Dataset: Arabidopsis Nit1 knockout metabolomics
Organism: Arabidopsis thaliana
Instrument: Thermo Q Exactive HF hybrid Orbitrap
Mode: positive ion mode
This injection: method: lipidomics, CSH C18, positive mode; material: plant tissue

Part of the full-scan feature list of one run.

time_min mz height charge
4.88 425.8020 1.8e6 2
4.89 604.4950 1.5e6 1
4.89 217.0889 1.1e6 -
4.89 416.3652 8.1e5 1
4.89 576.4974 5.6e5 -
4.89 554.5152 4.5e6 1
4.89 429.3732 1.1e6 -
4.89 228.1052 5.0e5 -
4.90 603.5355 4.2e6 1
4.90 880.5926 3.1e6 1
4.90 791.5297 1.7e6 1
4.90 863.5661 1.5e6 1
4.90 885.5479 8.4e5 1
4.91 816.6512 1.2e6 1
4.91 765.6193 1.1e6 1
4.91 784.5490 8.2e5 -
4.91 800.6559 5.0e5 1
4.91 977.6181 5.6e5 1
4.92 771.5154 4.9e6 1
4.92 747.6086 2.5e6 1
4.92 808.5496 1.7e6 1
4.92 794.5911 1.3e6 1
4.92 728.5241 1.2e6 1
4.92 813.5498 1.0e6 1
4.92 775.5342 8.9e5 1
4.92 200.0740 6.6e5 -
4.92 445.3681 5.5e5 -
4.92 793.4989 5.0e5 -
4.93 744.5638 3.8e6 1
4.93 808.5940 3.1e6 1
4.93 404.7784 2.4e6 2
4.93 572.5260 1.2e6 1
4.93 903.5648 9.7e5 1
4.93 219.0478 6.9e5 -
4.94 972.6640 6.5e5 1
4.94 769.5619 1.7e6 2
4.94 752.5460 1.5e6 1
4.95 563.5037 1.4e6 1
4.95 125.0000 6.6e5 -
4.95 759.9575 6.6e5 -
4.96 1148.8435 1.0e6 -
4.96 776.3709 1.4e6 -
4.96 741.3759 1.4e6 -
4.97 184.0736 3.3e6 -
4.97 752.8442 1.4e6 -
4.97 764.3639 1.3e6 -
4.97 304.2095 1.3e6 -
4.99 758.1986 1.5e6 -
4.99 233.6575 1.4e6 -
4.99 233.6646 8.4e5 -
4.99 215.0881 7.0e5 -
5.00 788.5444 5.0e6 1
5.00 311.2585 1.1e6 -
5.00 233.9087 7.0e5 -
5.01 593.5144 2.6e6 1
5.01 782.5659 1.5e6 -
5.01 263.2373 1.1e6 -
5.01 887.4959 8.5e5 -
5.01 900.6331 1.1e6 1
5.02 747.6083 1.3e6 1
5.02 765.6188 8.9e5 -
5.02 556.5311 6.7e5 -
5.02 309.2426 5.0e5 -
5.03 923.5179 1.8e6 1
5.03 688.4922 5.8e5 -
5.03 808.5474 5.3e6 1
5.03 196.3937 3.4e6 -
5.03 536.1662 2.4e6 1
5.03 196.3995 2.2e6 -
5.03 753.5519 1.4e6 -
5.03 714.5082 1.2e6 -
5.03 383.3678 1.1e6 -
5.03 608.5264 1.1e6 -
5.03 800.6557 1.1e6 1
5.03 261.2216 1.0e6 -
5.03 939.5161 6.5e5 1
5.04 690.5081 5.4e6 1
5.04 196.1487 4.2e6 2
5.04 192.6412 2.7e6 -
5.04 754.5385 1.7e6 1
5.04 192.6468 1.7e6 -
5.04 192.8920 1.3e6 -
5.04 756.5540 1.2e6 1
5.04 791.5071 1.1e6 1
5.04 405.2805 9.1e5 -
5.04 192.8975 9.0e5 -
5.04 784.9886 7.1e5 -
5.04 963.6732 6.4e5 -
5.05 720.5552 9.2e5 -
5.05 825.7485 5.7e5 -
5.05 131.1626 1.6e6 -
5.05 216.0953 8.4e5 -
5.05 160.0230 5.5e5 -
5.06 444.4206 1.3e6 -
5.07 909.5384 3.5e6 1
5.07 599.5042 2.6e6 1
5.07 962.6695 2.3e6 -
5.07 199.1449 1.3e6 -
5.07 823.6041 1.0e6 -
5.07 199.1508 9.2e5 -
